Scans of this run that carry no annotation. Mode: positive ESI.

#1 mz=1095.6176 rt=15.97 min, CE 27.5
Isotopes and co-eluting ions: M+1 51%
{"ms2": {"86.097": 25, "91.949": 32, "99.909": 10, "146.982": 12, "640.601": 100, "764.597": 77, "805.500": 11, "823.667": 44, "1055.980": 11}}

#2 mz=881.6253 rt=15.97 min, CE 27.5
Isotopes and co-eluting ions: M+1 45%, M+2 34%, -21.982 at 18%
{"ms2": {"86.097": 26, "91.951": 56, "118.001": 11, "184.074": 20, "412.890": 11, "538.022": 11, "569.588": 16, "640.601": 100, "764.597": 70, "823.661": 22}}

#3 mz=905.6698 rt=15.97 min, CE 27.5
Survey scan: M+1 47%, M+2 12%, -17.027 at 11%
{"ms2": {"67.920": 12, "86.097": 18, "91.949": 31, "91.955": 22, "146.982": 13, "184.074": 100, "640.599": 83, "764.599": 55, "787.819": 14, "864.140": 14}}

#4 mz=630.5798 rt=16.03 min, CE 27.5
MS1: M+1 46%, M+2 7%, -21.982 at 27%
{"ms2": {"86.113": 7, "91.948": 15, "91.954": 18, "224.179": 9, "257.762": 9, "528.097": 8, "630.581": 100}}

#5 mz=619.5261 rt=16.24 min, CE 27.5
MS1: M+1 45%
{"ms2": {"91.949": 15, "91.955": 12, "252.269": 12, "253.274": 15, "264.269": 100, "265.273": 92, "282.281": 15, "283.283": 10, "507.900": 6, "619.527": 45}}

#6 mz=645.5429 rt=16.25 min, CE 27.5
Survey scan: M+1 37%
{"ms2": {"57.070": 21, "71.086": 20, "78.063": 13, "85.101": 19, "91.949": 42, "645.544": 100}}

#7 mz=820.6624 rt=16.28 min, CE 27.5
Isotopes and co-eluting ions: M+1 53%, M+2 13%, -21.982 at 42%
{"ms2": {"91.950": 3, "184.075": 1, "343.383": 1, "640.599": 1, "820.666": 100}}

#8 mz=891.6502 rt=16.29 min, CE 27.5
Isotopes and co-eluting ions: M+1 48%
{"ms2": {"86.097": 15, "91.954": 34, "146.982": 20, "179.203": 13, "299.967": 14, "396.437": 12, "430.919": 13, "640.603": 100, "764.602": 61, "823.663": 30}}

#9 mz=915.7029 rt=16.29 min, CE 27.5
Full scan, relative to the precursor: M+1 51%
{"ms2": {"75.926": 22, "91.953": 100, "159.033": 21, "212.028": 23, "299.905": 28, "319.759": 24, "323.371": 26, "762.084": 27, "784.535": 27, "915.713": 48}}

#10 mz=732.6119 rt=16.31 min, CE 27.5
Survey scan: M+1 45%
{"ms2": {"71.086": 29, "89.085": 27, "91.952": 100, "93.873": 29, "129.841": 29, "168.216": 33, "184.074": 86, "411.346": 66, "428.231": 27, "695.015": 38}}

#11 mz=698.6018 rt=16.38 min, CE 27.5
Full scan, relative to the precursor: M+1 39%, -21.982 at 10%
{"ms2": {"60.056": 62, "60.081": 85, "91.953": 100, "175.918": 15, "254.773": 19, "364.117": 21, "402.756": 19, "425.023": 22, "426.145": 19, "545.946": 20}}

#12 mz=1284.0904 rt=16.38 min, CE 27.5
{"ms2": {"91.952": 50, "148.032": 9, "167.987": 10, "188.926": 12, "461.364": 12, "645.542": 40, "661.540": 100, "915.485": 11, "1021.706": 12}}

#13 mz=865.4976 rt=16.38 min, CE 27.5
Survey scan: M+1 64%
{"ms2": {"90.977": 58, "91.949": 100, "91.955": 75, "91.993": 40, "158.965": 64, "184.074": 55, "290.686": 52, "508.996": 44, "687.173": 52, "727.100": 46}}

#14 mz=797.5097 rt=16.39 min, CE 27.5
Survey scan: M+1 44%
{"ms2": {"61.972": 24, "91.950": 100, "184.074": 39, "261.273": 31, "334.904": 30, "625.121": 32, "646.096": 32}}

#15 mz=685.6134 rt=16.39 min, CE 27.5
{"ms2": {"91.949": 100, "91.955": 60, "136.036": 24, "153.167": 37, "236.100": 26, "413.334": 32, "591.245": 28}}

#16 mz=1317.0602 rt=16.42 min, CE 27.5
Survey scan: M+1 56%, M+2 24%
{"ms2": {"91.951": 100, "106.127": 31, "127.922": 29, "308.729": 28, "455.760": 31, "601.236": 39, "733.915": 36, "1116.522": 35, "1288.814": 36}}

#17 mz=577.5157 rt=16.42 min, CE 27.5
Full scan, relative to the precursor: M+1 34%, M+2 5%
{"ms2": {"54.072": 8, "62.995": 8, "65.002": 7, "91.951": 32, "144.084": 10, "222.124": 9, "577.519": 100}}

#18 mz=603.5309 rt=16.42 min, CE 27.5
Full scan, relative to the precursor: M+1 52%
{"ms2": {"91.951": 79, "125.034": 14, "225.278": 14, "390.851": 15, "502.442": 17, "603.527": 100}}

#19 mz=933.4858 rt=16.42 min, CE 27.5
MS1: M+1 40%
{"ms2": {"79.067": 29, "90.978": 34, "91.950": 100, "158.965": 61, "226.953": 71, "492.682": 45}}

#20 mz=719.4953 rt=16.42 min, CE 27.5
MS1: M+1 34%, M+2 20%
{"ms2": {"63.047": 10, "80.948": 100, "91.948": 18, "91.954": 35, "136.830": 13, "515.227": 15, "661.539": 27, "683.775": 14}}

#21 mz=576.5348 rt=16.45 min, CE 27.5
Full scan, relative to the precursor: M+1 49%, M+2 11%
{"ms2": {"52.048": 24, "91.949": 100, "264.073": 33, "567.378": 41}}

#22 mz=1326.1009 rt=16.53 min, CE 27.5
{"ms2": {"91.952": 41, "145.905": 10, "191.853": 8, "252.046": 9, "514.751": 9, "661.544": 50, "687.555": 100, "1029.516": 11, "1281.386": 10}}

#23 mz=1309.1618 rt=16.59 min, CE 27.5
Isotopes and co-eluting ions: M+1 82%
{"ms2": {"91.948": 11, "91.954": 9, "407.246": 6, "493.031": 5, "499.809": 5, "531.194": 4, "534.594": 5, "661.540": 9, "670.612": 100, "800.799": 5}}

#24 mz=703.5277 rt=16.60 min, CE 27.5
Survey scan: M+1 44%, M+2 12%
{"ms2": {"91.952": 100, "113.065": 21, "126.837": 21, "132.914": 23, "184.075": 35, "184.220": 25, "211.052": 29}}

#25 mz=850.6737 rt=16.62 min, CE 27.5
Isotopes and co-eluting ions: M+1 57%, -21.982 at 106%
{"ms2": {"91.953": 32, "168.001": 9, "184.074": 58, "262.017": 8, "372.269": 10, "407.076": 9, "425.238": 10, "527.686": 11, "543.389": 9, "850.679": 100}}

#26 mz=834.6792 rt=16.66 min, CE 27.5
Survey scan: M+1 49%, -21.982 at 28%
{"ms2": {"66.927": 4, "91.949": 13, "106.974": 4, "184.074": 13, "197.195": 4, "834.680": 100}}

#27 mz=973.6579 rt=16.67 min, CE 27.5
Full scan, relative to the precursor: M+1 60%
{"ms2": {"86.097": 14, "91.948": 7, "91.953": 16, "146.982": 14, "275.211": 5, "485.840": 7, "654.618": 100, "778.612": 70, "837.677": 16, "882.630": 6}}

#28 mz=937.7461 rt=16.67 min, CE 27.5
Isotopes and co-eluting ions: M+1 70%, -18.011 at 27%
{"ms2": {"91.952": 31, "104.108": 7, "267.953": 7, "337.235": 24, "655.495": 18, "657.502": 15, "722.708": 9, "937.746": 100}}

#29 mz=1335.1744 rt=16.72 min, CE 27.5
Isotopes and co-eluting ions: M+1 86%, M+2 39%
{"ms2": {"216.947": 13, "331.800": 14, "644.598": 100, "713.574": 58, "778.608": 15, "987.592": 14}}

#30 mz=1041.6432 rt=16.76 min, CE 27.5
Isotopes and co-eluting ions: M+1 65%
{"ms2": {"86.097": 19, "91.951": 22, "146.982": 12, "654.513": 6, "654.619": 100, "743.222": 4, "778.609": 83, "837.685": 42, "923.592": 5, "965.136": 5}}

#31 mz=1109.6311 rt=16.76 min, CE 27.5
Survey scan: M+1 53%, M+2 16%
{"ms2": {"86.097": 15, "91.949": 17, "91.955": 11, "146.982": 13, "206.026": 5, "214.046": 6, "654.617": 100, "778.611": 95, "837.684": 39}}

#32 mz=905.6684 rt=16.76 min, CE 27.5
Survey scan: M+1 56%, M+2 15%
{"ms2": {"86.097": 28, "91.949": 17, "146.982": 23, "184.074": 11, "654.616": 12, "655.618": 33, "656.626": 100, "779.612": 17, "780.620": 70, "839.687": 17}}

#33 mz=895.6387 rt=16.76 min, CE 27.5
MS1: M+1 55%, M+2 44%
{"ms2": {"86.097": 29, "91.950": 32, "146.982": 14, "184.073": 8, "359.915": 7, "415.269": 6, "534.568": 7, "654.618": 100, "778.611": 69, "837.675": 12}}

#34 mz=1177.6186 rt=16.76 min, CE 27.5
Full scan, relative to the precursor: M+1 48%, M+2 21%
{"ms2": {"86.097": 16, "91.950": 42, "91.956": 16, "419.083": 9, "517.591": 13, "654.621": 86, "778.608": 100, "806.628": 12, "818.317": 10, "837.680": 71}}

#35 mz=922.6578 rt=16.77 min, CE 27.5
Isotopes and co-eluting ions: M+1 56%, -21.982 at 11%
{"ms2": {"86.097": 17, "91.952": 48, "146.982": 17, "184.073": 14, "292.980": 9, "364.150": 8, "654.618": 100, "700.067": 10, "778.612": 53, "837.684": 18}}

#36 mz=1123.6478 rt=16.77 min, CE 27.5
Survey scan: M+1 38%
{"ms2": {"91.951": 69, "131.923": 15, "146.982": 14, "444.509": 14, "517.867": 14, "556.676": 14, "654.615": 100, "658.965": 15, "778.615": 76, "837.677": 50}}

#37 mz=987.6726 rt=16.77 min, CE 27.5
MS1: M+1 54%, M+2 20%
{"ms2": {"86.096": 18, "91.952": 54, "122.046": 9, "146.983": 10, "393.167": 10, "518.954": 11, "654.622": 100, "778.613": 59, "962.452": 11}}

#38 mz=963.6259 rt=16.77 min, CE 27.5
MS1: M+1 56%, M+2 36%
{"ms2": {"86.097": 29, "91.951": 74, "146.982": 20, "184.074": 19, "210.149": 13, "473.315": 15, "654.621": 100, "778.613": 88, "837.684": 17}}

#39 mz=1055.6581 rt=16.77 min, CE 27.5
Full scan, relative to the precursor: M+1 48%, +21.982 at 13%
{"ms2": {"86.097": 24, "91.949": 42, "91.955": 26, "94.994": 14, "602.864": 14, "654.618": 100, "712.175": 14, "778.611": 95, "837.676": 36, "1013.102": 14}}

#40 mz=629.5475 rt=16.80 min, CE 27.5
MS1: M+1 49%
{"ms2": {"91.952": 25, "197.000": 6, "473.034": 6, "629.550": 100}}

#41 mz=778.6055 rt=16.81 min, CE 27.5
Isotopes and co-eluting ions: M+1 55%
{"ms2": {"60.954": 20, "91.950": 94, "146.982": 45, "190.208": 19, "564.577": 24, "654.618": 100}}

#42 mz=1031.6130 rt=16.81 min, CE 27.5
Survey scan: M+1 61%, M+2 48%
{"ms2": {"79.992": 14, "86.097": 20, "91.952": 77, "257.953": 14, "312.875": 15, "335.714": 14, "596.500": 17, "654.619": 100, "778.617": 65, "837.672": 32}}

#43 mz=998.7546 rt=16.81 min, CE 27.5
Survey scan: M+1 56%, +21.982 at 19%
{"ms2": {"91.952": 100, "95.086": 23, "203.180": 22, "219.175": 38, "361.276": 66, "708.349": 22, "830.099": 20, "976.959": 21}}

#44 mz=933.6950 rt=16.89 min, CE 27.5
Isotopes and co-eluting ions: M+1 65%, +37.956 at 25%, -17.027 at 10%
{"ms2": {"91.952": 100, "110.913": 22, "120.848": 23, "136.828": 19, "236.238": 20, "305.111": 20, "459.439": 21}}

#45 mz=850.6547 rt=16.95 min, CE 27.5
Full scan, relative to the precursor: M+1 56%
{"ms2": {"86.097": 54, "91.948": 65, "91.954": 97, "146.982": 100, "184.074": 87, "187.009": 46, "188.012": 44, "374.225": 53, "788.538": 48, "791.589": 63}}

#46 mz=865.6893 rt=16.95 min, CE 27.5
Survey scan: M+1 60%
{"ms2": {"91.949": 70, "91.955": 47, "176.219": 26, "179.119": 26, "491.331": 29, "820.564": 34, "865.685": 100}}

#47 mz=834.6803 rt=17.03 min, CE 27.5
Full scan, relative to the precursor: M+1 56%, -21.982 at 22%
{"ms2": {"91.950": 3, "184.075": 3, "411.459": 1, "512.309": 1, "515.140": 1, "704.698": 1, "822.821": 1, "834.682": 100}}

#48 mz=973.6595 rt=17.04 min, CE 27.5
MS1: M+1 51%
{"ms2": {"74.018": 11, "86.097": 25, "91.947": 18, "91.953": 53, "146.983": 19, "169.833": 12, "327.962": 12, "654.617": 100, "778.614": 55, "837.669": 15}}

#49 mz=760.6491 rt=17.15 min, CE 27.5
{"ms2": {"81.070": 5, "91.949": 7, "91.955": 6, "184.074": 100, "185.078": 6, "460.084": 4, "463.379": 12, "599.503": 4}}

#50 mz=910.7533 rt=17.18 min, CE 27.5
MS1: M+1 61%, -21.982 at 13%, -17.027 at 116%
{"ms2": {"91.953": 100, "127.065": 25, "164.920": 32, "296.954": 28, "473.951": 31, "497.220": 30}}

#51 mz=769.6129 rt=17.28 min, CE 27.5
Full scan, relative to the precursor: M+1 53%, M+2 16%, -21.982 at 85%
{"ms2": {"91.951": 13, "330.207": 4, "353.185": 3, "404.109": 3, "404.200": 4, "769.612": 100}}

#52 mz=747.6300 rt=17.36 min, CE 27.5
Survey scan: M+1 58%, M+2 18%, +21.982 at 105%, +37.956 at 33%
{"ms2": {"76.006": 40, "91.949": 85, "91.955": 81, "100.863": 37, "233.118": 100, "413.118": 42}}

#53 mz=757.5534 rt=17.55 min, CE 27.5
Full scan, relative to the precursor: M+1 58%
{"ms2": {"77.893": 4, "90.977": 11, "91.949": 9, "91.955": 10, "309.276": 4, "439.380": 13, "461.362": 14, "467.410": 21, "489.394": 17, "689.571": 100}}

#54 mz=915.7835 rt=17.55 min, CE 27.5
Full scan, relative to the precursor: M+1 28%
{"ms2": {"91.952": 100, "124.976": 25, "192.924": 24, "215.135": 29, "243.867": 25, "473.842": 31, "819.003": 27}}

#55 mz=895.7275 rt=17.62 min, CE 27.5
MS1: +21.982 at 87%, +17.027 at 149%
{"ms2": {"73.960": 16, "91.948": 27, "91.954": 59, "163.073": 17, "184.074": 64, "202.059": 19, "319.224": 22, "551.333": 19, "856.079": 21, "895.726": 100}}

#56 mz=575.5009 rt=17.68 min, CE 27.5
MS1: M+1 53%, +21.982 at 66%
{"ms2": {"81.070": 26, "91.953": 100, "102.865": 19, "113.908": 18, "114.086": 15, "183.911": 16, "294.048": 17, "433.384": 25, "530.602": 20}}

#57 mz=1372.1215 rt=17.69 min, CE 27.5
{"ms2": {"243.293": 65, "257.816": 69, "548.153": 78, "1014.921": 75, "1027.112": 100}}

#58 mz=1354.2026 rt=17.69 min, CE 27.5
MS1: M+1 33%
{"ms2": {"439.380": 55, "467.408": 50, "468.413": 100, "469.419": 62, "600.445": 49, "741.209": 53, "996.721": 52, "1211.358": 52}}

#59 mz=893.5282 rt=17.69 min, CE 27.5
{"ms2": {"90.977": 52, "91.948": 41, "91.954": 91, "158.965": 57, "301.216": 32, "319.225": 66, "534.319": 30, "597.486": 65, "613.481": 75, "637.480": 100}}

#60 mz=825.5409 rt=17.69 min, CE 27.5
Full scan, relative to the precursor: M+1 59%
{"ms2": {"91.952": 100, "252.972": 22, "348.425": 27, "348.704": 27, "351.927": 24, "746.866": 27}}

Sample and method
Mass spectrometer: Thermo Q Exactive Orbitrap
Run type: pooled QC
This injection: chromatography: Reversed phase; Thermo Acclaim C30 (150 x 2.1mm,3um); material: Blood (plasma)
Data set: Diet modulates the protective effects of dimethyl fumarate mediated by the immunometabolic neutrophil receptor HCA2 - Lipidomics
